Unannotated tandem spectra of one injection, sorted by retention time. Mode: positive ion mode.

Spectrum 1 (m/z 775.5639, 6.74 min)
{184.0700, 89}|{385.2716, 999}|{386.2759, 927}|{390.2772, 481}|{391.2752, 419}|{465.3029, 81}|{509.2797, 131}|{633.5257, 76}|{634.5227, 449}|{772.5883, 124}

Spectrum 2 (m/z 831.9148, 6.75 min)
{184.0725, 505}|{185.0745, 42}|{810.5937, 993}|{811.5994, 999}

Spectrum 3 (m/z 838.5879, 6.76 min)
{124.9995, 35}|{184.0733, 999}|{185.0757, 280}|{186.0770, 243}|{834.5988, 252}

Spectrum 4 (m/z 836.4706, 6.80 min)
{184.0733, 999}|{185.0759, 121}|{186.0775, 31}

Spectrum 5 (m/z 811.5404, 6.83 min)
{125.0000, 55}|{184.0730, 999}|{185.0758, 213}|{808.9903, 59}

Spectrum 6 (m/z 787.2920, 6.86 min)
{125.0002, 68}|{184.0730, 999}|{185.0755, 62}|{784.0627, 36}

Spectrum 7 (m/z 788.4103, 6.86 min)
{124.9998, 50}|{184.0733, 999}|{185.0764, 196}|{186.0776, 32}

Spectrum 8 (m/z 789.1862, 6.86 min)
{124.9998, 41}|{184.0733, 999}|{185.0762, 287}|{186.0777, 112}|{786.0665, 33}

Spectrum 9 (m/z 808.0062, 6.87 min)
{184.0730, 521}|{185.0749, 43}|{786.5955, 999}|{787.5983, 934}

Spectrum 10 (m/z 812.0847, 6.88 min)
{125.0004, 51}|{184.0733, 999}|{185.0762, 188}|{808.9736, 46}

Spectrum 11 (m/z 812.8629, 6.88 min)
{125.0003, 43}|{184.0731, 999}|{185.0760, 421}|{186.0776, 173}|{809.9940, 98}

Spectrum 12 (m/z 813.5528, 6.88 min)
{125.0009, 35}|{184.0731, 999}|{185.0762, 262}|{186.0774, 174}|{810.9852, 36}

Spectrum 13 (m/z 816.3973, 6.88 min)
{184.0728, 478}|{185.0754, 41}|{786.5912, 902}|{787.5941, 903}|{788.6041, 43}|{810.5023, 58}|{810.6007, 946}|{811.6013, 999}

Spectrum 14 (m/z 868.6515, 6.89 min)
{184.0737, 180}|{810.5930, 999}|{868.6577, 61}

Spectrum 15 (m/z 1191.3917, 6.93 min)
{184.0725, 70}|{774.5981, 51}|{775.5953, 49}|{786.5942, 999}|{787.5981, 166}|{788.6075, 32}|{808.5793, 65}|{809.5801, 53}|{810.5938, 445}|{1191.3773, 110}

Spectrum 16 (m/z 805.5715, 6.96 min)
{184.0722, 135}|{502.3261, 138}|{504.3328, 37}|{506.3619, 93}|{603.5238, 51}|{663.4357, 57}|{786.6007, 62}|{787.5995, 52}|{788.6073, 59}|{805.5734, 999}

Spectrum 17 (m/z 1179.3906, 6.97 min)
{184.0730, 79}|{774.5974, 33}|{786.5936, 999}|{787.5974, 118}|{788.5937, 48}|{810.5831, 35}|{811.6210, 36}

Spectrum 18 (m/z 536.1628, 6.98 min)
{221.0824, 156}|{281.0520, 999}|{299.0593, 252}|{326.9699, 288}|{341.0147, 345}|{415.0333, 219}|{503.1029, 258}|{519.1289, 249}|{519.1490, 146}|{536.1594, 832}

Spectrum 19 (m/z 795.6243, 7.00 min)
{184.0737, 753}|{185.0771, 76}|{653.5452, 105}|{654.5513, 999}|{760.5840, 60}|{761.5831, 49}|{786.5938, 837}|{787.6025, 491}

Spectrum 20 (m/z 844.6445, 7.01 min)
{184.0735, 242}|{659.5963, 67}|{784.5056, 31}|{786.5955, 999}

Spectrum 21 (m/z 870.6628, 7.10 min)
{184.0726, 123}|{812.6100, 999}|{870.6576, 184}

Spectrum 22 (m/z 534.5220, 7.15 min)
{252.2670, 79}|{264.2664, 999}|{282.2758, 134}|{504.5065, 45}|{516.5093, 83}|{534.5187, 824}

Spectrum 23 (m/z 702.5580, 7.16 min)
{266.2816, 41}|{279.2676, 54}|{313.2727, 261}|{339.2868, 999}|{364.2594, 465}|{390.2747, 107}|{392.2966, 74}|{462.2926, 49}|{561.5201, 374}|{684.5199, 62}

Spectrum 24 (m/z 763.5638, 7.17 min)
{184.0724, 999}|{185.0754, 142}|{761.1415, 37}

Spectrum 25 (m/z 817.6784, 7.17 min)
{184.0719, 325}|{185.0735, 29}|{638.6060, 17}|{758.5329, 41}|{759.5621, 64}|{759.6329, 372}|{761.5731, 19}|{799.5959, 17}|{799.6636, 32}|{817.6695, 999}

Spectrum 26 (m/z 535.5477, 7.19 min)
{82.0674, 41}|{252.2707, 104}|{253.2691, 77}|{264.2673, 871}|{265.2711, 999}|{271.2797, 42}|{282.2739, 151}|{283.2784, 119}|{505.5108, 39}|{517.5184, 218}

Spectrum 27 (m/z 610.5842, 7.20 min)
{59.0648, 242}|{237.2147, 78}|{311.2614, 193}|{312.2549, 297}|{313.2715, 89}|{338.2675, 278}|{355.0646, 222}|{574.4637, 81}|{574.4844, 374}|{575.4868, 999}

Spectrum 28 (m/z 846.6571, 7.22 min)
{184.0724, 300}|{788.6086, 999}

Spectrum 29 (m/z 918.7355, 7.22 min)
{277.2125, 118}|{589.4813, 423}|{627.4564, 417}|{759.5699, 135}|{788.6042, 105}|{858.5732, 123}|{865.6919, 151}|{883.6915, 999}|{901.7053, 168}|{918.7288, 799}

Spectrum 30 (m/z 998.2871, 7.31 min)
{281.0492, 66}|{341.0147, 72}|{355.0679, 160}|{371.0988, 222}|{429.0868, 180}|{445.1225, 186}|{503.0954, 48}|{519.1404, 55}|{963.2373, 80}|{998.2773, 999}

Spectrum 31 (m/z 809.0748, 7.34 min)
{184.0728, 999}|{507.3689, 82}|{580.5356, 124}|{625.5629, 289}|{721.5489, 96}|{748.5712, 90}|{749.5620, 586}|{785.6385, 100}|{788.6088, 839}|{789.6132, 200}

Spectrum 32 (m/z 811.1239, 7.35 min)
{184.0723, 999}|{627.5325, 50}|{751.5233, 56}|{788.6218, 42}|{789.6194, 31}

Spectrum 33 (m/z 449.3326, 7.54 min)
{59.0632, 720}|{86.1015, 33}|{262.2518, 95}|{301.2096, 61}|{410.2985, 179}|{410.3146, 257}|{419.3095, 808}|{449.3324, 999}

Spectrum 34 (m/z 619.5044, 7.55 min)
{241.0835, 18}|{243.0991, 12}|{297.1485, 159}|{299.1663, 11}|{353.2099, 15}|{413.3394, 10}|{507.3822, 20}|{562.4366, 37}|{563.4424, 222}|{619.5031, 999}

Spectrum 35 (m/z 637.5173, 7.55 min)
{297.1453, 172}|{507.3806, 43}|{563.4431, 205}|{619.5062, 999}|{620.5210, 35}

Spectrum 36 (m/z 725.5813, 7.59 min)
{59.0623, 138}|{59.0698, 21}|{311.2959, 168}|{312.2970, 99}|{429.3848, 72}|{453.3076, 59}|{550.4742, 156}|{550.4910, 115}|{665.4981, 54}|{725.5883, 999}

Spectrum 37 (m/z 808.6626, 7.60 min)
{184.0730, 685}|{264.2679, 153}|{610.5820, 124}|{625.5086, 149}|{628.5977, 414}|{646.6142, 125}|{748.5816, 98}|{749.4945, 157}|{750.6062, 105}|{790.6442, 999}

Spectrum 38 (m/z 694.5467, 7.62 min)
{397.2837, 56}|{421.2896, 105}|{421.3036, 42}|{575.4799, 40}|{575.4954, 291}|{579.5307, 999}|{694.5469, 522}

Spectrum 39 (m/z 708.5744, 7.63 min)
{411.3058, 242}|{435.3101, 416}|{463.3408, 76}|{551.3224, 59}|{575.4998, 999}|{607.3832, 84}|{663.4516, 223}|{667.2295, 44}|{691.5316, 85}|{708.5748, 946}

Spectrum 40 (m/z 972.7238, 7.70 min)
{264.2668, 158}|{612.5998, 79}|{630.6134, 812}|{648.6151, 56}|{648.6367, 57}|{792.6503, 49}|{912.6390, 246}|{912.6769, 74}|{954.7086, 767}|{972.7239, 999}

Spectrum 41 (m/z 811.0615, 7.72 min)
{184.0731, 241}|{626.5670, 33}|{626.5927, 104}|{627.5810, 639}|{630.6077, 40}|{750.5861, 73}|{751.5739, 999}

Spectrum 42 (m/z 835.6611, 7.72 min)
{652.5943, 140}|{776.5870, 238}|{835.6573, 999}

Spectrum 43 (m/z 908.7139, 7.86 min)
{184.0728, 109}|{850.6620, 999}|{908.7074, 519}

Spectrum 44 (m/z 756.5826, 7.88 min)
{184.0705, 16}|{335.3245, 15}|{337.2705, 231}|{365.3053, 13}|{369.3437, 13}|{420.3170, 135}|{460.2769, 12}|{577.5181, 13}|{615.5687, 129}|{756.5846, 999}

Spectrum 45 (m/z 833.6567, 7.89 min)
{184.0722, 40}|{184.0796, 69}|{534.3697, 92}|{536.4102, 58}|{560.3984, 80}|{612.6147, 52}|{650.5186, 43}|{692.6080, 89}|{803.6744, 60}|{833.6546, 999}

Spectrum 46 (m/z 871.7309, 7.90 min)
{184.0732, 210}|{776.5899, 34}|{811.6599, 51}|{813.6790, 999}|{871.7435, 60}

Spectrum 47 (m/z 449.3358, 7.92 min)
{59.0633, 999}|{59.0782, 133}|{217.9106, 60}|{449.3347, 757}

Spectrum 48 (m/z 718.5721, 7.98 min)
{184.0719, 18}|{332.2237, 25}|{339.2927, 19}|{350.2325, 21}|{369.3463, 38}|{420.3148, 12}|{420.8214, 28}|{543.3337, 12}|{700.5597, 119}|{718.5698, 999}

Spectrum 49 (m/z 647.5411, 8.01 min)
{189.0854, 20}|{241.1157, 22}|{269.1179, 80}|{271.1295, 23}|{535.4150, 115}|{647.5370, 999}

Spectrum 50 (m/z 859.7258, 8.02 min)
{184.0733, 335}|{559.3845, 37}|{561.4158, 66}|{563.4474, 38}|{799.6404, 45}|{801.6802, 999}|{824.6303, 34}|{859.7180, 447}

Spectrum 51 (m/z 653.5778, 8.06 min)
{59.0631, 411}|{339.2904, 104}|{354.2935, 35}|{355.3206, 39}|{428.3657, 38}|{603.5301, 79}|{603.5717, 45}|{617.5153, 34}|{620.5027, 46}|{653.5782, 999}

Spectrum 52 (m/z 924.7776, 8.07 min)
{467.3721, 122}|{491.3669, 142}|{505.3831, 117}|{575.5038, 255}|{615.4957, 116}|{761.6240, 184}|{855.7413, 394}|{871.7294, 193}|{907.7012, 149}|{924.7714, 999}

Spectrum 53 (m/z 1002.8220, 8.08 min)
{149.0237, 116}|{279.1589, 69}|{313.2760, 75}|{339.2912, 80}|{391.2827, 999}|{577.5145, 821}|{595.5297, 51}|{612.5524, 419}|{949.7051, 61}|{967.7213, 54}

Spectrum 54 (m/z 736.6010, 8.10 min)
{351.2169, 88}|{369.3501, 508}|{435.3103, 78}|{437.3224, 390}|{463.3395, 328}|{551.5024, 109}|{577.5140, 82}|{603.5305, 479}|{719.5595, 271}|{736.5987, 999}

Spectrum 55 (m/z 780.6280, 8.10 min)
{184.0713, 112}|{465.3535, 63}|{507.3764, 88}|{549.4691, 66}|{577.5145, 83}|{603.5321, 59}|{605.5501, 75}|{660.4831, 105}|{720.5115, 476}|{780.6218, 999}

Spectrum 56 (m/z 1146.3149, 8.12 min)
{281.0535, 32}|{355.0691, 149}|{371.1009, 135}|{429.0842, 116}|{445.1152, 105}|{503.1019, 42}|{835.1740, 61}|{835.6693, 59}|{1111.2750, 67}|{1146.3157, 999}

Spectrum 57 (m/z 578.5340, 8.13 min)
{67.0567, 52}|{121.0988, 56}|{239.2338, 78}|{240.2390, 79}|{266.2848, 999}|{284.2996, 192}|{312.3250, 360}|{481.3764, 56}|{560.5607, 270}|{560.5787, 435}

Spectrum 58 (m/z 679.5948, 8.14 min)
{59.0633, 332}|{369.3466, 58}|{396.3152, 28}|{423.3094, 19}|{431.3425, 77}|{577.5038, 56}|{643.5161, 59}|{679.5930, 999}

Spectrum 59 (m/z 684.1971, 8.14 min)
{207.0324, 29}|{221.0852, 63}|{266.9998, 29}|{281.0504, 37}|{341.0186, 208}|{355.0675, 140}|{359.0296, 34}|{400.9780, 29}|{429.0866, 297}|{684.1946, 999}

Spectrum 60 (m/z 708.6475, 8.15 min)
{88.1134, 922}|{551.3324, 114}|{602.5243, 60}|{607.3945, 120}|{648.4537, 93}|{663.4559, 376}|{667.2474, 251}|{691.5112, 64}|{691.5272, 176}|{708.6473, 999}

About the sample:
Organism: Homo sapiens
Sample: material: plasma; time: visit 1; clinical group: metabolic syndrome
Dataset: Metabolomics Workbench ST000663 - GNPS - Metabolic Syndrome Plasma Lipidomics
